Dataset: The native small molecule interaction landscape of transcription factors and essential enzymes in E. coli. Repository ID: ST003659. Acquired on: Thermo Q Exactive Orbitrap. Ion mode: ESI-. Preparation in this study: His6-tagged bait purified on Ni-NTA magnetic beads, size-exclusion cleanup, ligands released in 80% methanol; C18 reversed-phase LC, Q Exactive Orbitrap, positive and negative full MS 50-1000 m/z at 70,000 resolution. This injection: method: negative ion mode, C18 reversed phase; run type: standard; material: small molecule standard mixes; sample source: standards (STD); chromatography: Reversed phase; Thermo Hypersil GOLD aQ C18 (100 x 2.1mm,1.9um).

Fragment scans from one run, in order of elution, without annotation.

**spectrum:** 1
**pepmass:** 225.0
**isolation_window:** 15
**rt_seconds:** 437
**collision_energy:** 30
m/z | 相対強度 (%)
59.0 | 4.6
95.0 | 3.8
97.1 | 3.4
119.0 | 15.8
131.0 | 6.4
133.0 | 15.5
135.0 | 10.7
137.0 | 7.4
147.0 | 11.5
149.0 | 18.1
150.9 | 4.7
151.0 | 4.1
151.0 | 6.3
153.0 | 21.2
163.0 | 9.3
167.0 | 47.6
168.0 | 7.8
168.9 | 4.9
169.0 | 7.2
177.0 | 10.0
178.9 | 19.4
181.0 | 81.0
182.0 | 16.1
183.0 | 12.8
195.0 | 100.0
196.0 | 20.5
196.9 | 65.7
197.0 | 16.9
197.0 | 51.2
197.9 | 4.1
198.0 | 6.3
199.0 | 4.2
223.0 | 8.2
223.0 | 3.7
223.1 | 7.9
224.9 | 6.1
//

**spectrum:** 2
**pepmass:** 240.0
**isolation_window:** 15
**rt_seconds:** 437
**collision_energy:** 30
m/z | 相対強度 (%)
57.0 | 5.3
59.0 | 5.5
75.0 | 4.4
87.0 | 20.1
89.0 | 4.5
97.1 | 3.9
103.0 | 5.9
105.0 | 6.8
109.0 | 5.9
119.0 | 8.7
119.0 | 5.4
131.0 | 6.0
133.0 | 11.9
147.0 | 26.4
150.9 | 8.9
151.0 | 10.4
168.9 | 14.1
175.0 | 18.9
177.0 | 3.8
178.9 | 24.9
181.0 | 4.6
181.0 | 13.0
183.0 | 9.3
191.0 | 4.6
192.9 | 11.8
194.9 | 7.6
195.0 | 6.0
196.9 | 100.0
197.9 | 3.9
198.9 | 4.4
209.0 | 18.3
210.0 | 4.4
211.0 | 57.2
211.0 | 3.9
223.0 | 3.9
239.0 | 14.7
//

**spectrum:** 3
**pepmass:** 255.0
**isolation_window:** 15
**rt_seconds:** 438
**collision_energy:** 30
m/z | 相対強度 (%)
57.0 | 2.0
59.0 | 1.8
63.0 | 2.0
87.0 | 2.9
89.0 | 2.3
103.0 | 5.7
105.0 | 2.8
117.0 | 4.2
119.0 | 2.8
119.0 | 3.7
123.0 | 1.4
131.0 | 6.6
133.0 | 7.9
147.0 | 5.3
149.0 | 1.5
161.0 | 2.0
167.0 | 2.1
175.0 | 1.8
191.0 | 1.7
192.9 | 1.7
196.9 | 2.6
197.0 | 1.8
205.0 | 1.6
206.9 | 2.2
208.9 | 1.7
210.9 | 3.1
220.9 | 2.7
225.0 | 4.4
228.9 | 2.1
232.9 | 2.5
233.0 | 1.7
250.1 | 1.6
253.1 | 28.3
254.1 | 4.2
255.1 | 1.5
255.2 | 100.0
//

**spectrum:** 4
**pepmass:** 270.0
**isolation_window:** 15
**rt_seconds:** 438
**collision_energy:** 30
m/z | 相対強度 (%)
57.0 | 10.1
59.0 | 8.0
87.0 | 13.2
97.0 | 46.9
97.1 | 6.9
103.0 | 32.9
105.0 | 16.7
117.0 | 12.6
119.0 | 38.4
119.0 | 9.4
121.0 | 5.7
127.1 | 8.7
131.0 | 42.4
132.0 | 6.3
133.0 | 72.0
134.0 | 16.0
136.9 | 7.1
147.0 | 100.0
159.0 | 20.2
161.0 | 20.9
175.0 | 31.7
181.0 | 10.5
192.9 | 13.9
194.9 | 6.2
206.9 | 14.9
210.9 | 11.0
220.9 | 31.7
224.9 | 11.6
232.9 | 6.3
234.9 | 7.4
248.9 | 21.9
252.0 | 15.2
265.1 | 29.3
267.1 | 9.4
269.2 | 6.7
269.2 | 14.7
//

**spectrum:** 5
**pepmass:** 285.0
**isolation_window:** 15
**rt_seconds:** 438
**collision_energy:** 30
m/z | 相対強度 (%)
119.0 | 7.4
131.0 | 8.8
133.0 | 10.4
147.0 | 35.5
159.0 | 3.9
161.0 | 6.3
175.0 | 22.4
220.9 | 6.0
248.9 | 3.3
276.9 | 3.7
283.3 | 100.0
284.3 | 19.9
//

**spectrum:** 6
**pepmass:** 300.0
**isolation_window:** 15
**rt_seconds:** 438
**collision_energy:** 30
m/z | 相対強度 (%)
87.0 | 3.2
97.0 | 6.0
119.0 | 16.4
147.0 | 100.0
175.0 | 71.8
181.0 | 4.3
183.0 | 9.1
192.9 | 4.6
220.9 | 12.7
238.9 | 8.5
248.9 | 3.1
266.9 | 6.5
296.9 | 4.7
297.2 | 20.4
297.2 | 5.1
297.3 | 3.9
298.2 | 4.3
//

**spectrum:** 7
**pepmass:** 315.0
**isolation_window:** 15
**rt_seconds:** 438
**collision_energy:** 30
m/z | 相対強度 (%)
57.0 | 6.9
80.0 | 3.2
87.0 | 6.4
97.0 | 6.8
99.0 | 7.7
133.0 | 5.3
147.0 | 6.1
175.0 | 4.0
183.0 | 57.6
184.0 | 7.6
185.0 | 3.3
192.9 | 3.6
196.9 | 5.2
197.0 | 3.1
206.9 | 3.6
208.9 | 3.5
222.9 | 4.8
234.9 | 3.2
236.9 | 16.4
238.9 | 3.3
257.0 | 4.3
264.9 | 12.7
294.9 | 4.7
311.2 | 100.0
311.3 | 26.5
312.2 | 22.1
312.3 | 6.7
313.2 | 7.4
315.0 | 4.0
//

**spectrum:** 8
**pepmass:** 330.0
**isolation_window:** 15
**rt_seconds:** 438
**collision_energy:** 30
m/z | 相対強度 (%)
57.0 | 5.5
59.0 | 3.2
69.0 | 9.5
75.0 | 7.4
87.0 | 8.2
93.0 | 5.8
97.1 | 4.7
167.0 | 4.7
183.0 | 66.1
184.0 | 6.3
220.9 | 6.1
236.9 | 14.0
254.9 | 3.7
264.9 | 4.9
295.2 | 3.6
311.3 | 6.7
325.2 | 100.0
325.3 | 5.0
326.2 | 24.2
327.2 | 5.1
327.3 | 30.1
328.3 | 7.1
329.3 | 21.9
330.3 | 6.1
//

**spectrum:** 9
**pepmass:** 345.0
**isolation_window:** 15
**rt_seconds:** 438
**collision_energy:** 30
m/z | 相対強度 (%)
57.0 | 11.6
59.0 | 4.4
87.0 | 11.8
97.0 | 6.5
97.1 | 7.3
133.0 | 9.3
147.0 | 7.4
170.0 | 6.8
175.0 | 4.6
181.0 | 11.3
183.0 | 77.7
184.0 | 8.4
220.9 | 15.2
236.9 | 12.2
238.9 | 5.8
248.9 | 4.8
264.9 | 7.8
266.9 | 16.5
282.9 | 7.0
283.3 | 8.7
294.9 | 5.3
296.9 | 7.6
310.9 | 13.0
311.3 | 6.6
315.0 | 9.4
324.9 | 10.3
333.0 | 7.7
339.2 | 100.0
339.3 | 8.1
339.3 | 6.9
340.2 | 19.3
340.3 | 4.8
341.2 | 9.2
343.3 | 45.5
344.3 | 11.4
345.2 | 5.5
//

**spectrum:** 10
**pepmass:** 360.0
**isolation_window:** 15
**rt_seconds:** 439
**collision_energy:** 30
m/z | 相対強度 (%)
57.0 | 45.9
59.0 | 24.3
73.0 | 18.4
87.0 | 73.1
97.0 | 27.6
97.1 | 26.9
99.0 | 19.8
119.0 | 23.1
133.0 | 34.1
147.0 | 100.0
161.0 | 22.3
175.0 | 62.2
181.0 | 53.9
181.0 | 21.4
195.0 | 46.0
196.9 | 39.2
209.0 | 28.5
220.9 | 89.2
221.9 | 24.9
222.9 | 31.7
234.9 | 38.2
236.9 | 38.8
238.9 | 37.5
264.9 | 44.9
266.9 | 71.7
267.9 | 22.9
280.9 | 18.8
282.9 | 28.4
296.9 | 44.3
310.9 | 74.7
311.0 | 27.4
316.4 | 20.5
324.9 | 34.5
326.9 | 33.8
339.0 | 24.7
353.3 | 25.2
//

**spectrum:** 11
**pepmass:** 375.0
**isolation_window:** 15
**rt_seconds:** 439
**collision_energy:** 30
m/z | 相対強度 (%)
57.0 | 55.1
59.0 | 23.3
71.0 | 12.6
87.0 | 48.9
91.8 | 21.7
97.0 | 14.6
97.1 | 25.4
103.0 | 25.8
105.0 | 13.9
113.1 | 16.7
133.0 | 15.2
146.9 | 15.2
147.0 | 93.5
168.9 | 13.8
175.0 | 72.4
181.0 | 15.6
196.9 | 24.6
210.1 | 100.0
220.9 | 43.8
222.9 | 12.2
236.9 | 63.9
238.9 | 13.9
264.9 | 97.9
266.9 | 23.0
280.9 | 27.1
294.9 | 21.9
298.9 | 15.2
310.9 | 34.8
311.2 | 23.1
324.9 | 16.6
326.9 | 37.3
340.9 | 14.7
362.9 | 12.2
368.4 | 29.2
371.2 | 14.1
373.2 | 51.9
//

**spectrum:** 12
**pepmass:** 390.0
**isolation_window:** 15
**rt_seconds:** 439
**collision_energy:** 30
m/z | 相対強度 (%)
57.0 | 53.2
59.0 | 30.3
73.0 | 14.1
81.0 | 18.1
83.0 | 76.6
87.0 | 70.3
95.0 | 14.6
97.0 | 39.2
97.1 | 31.8
99.0 | 22.8
103.0 | 26.0
113.1 | 26.6
119.0 | 22.6
131.0 | 24.7
133.0 | 44.2
143.1 | 22.1
147.0 | 93.0
161.0 | 38.3
175.0 | 27.7
196.9 | 17.1
211.0 | 14.2
220.9 | 22.6
222.9 | 21.2
232.9 | 21.2
234.9 | 28.9
236.9 | 77.9
264.9 | 100.0
296.9 | 17.6
302.9 | 24.4
314.9 | 15.2
325.2 | 30.7
326.9 | 24.0
340.9 | 19.6
350.9 | 18.7
369.3 | 18.6
385.2 | 28.2
//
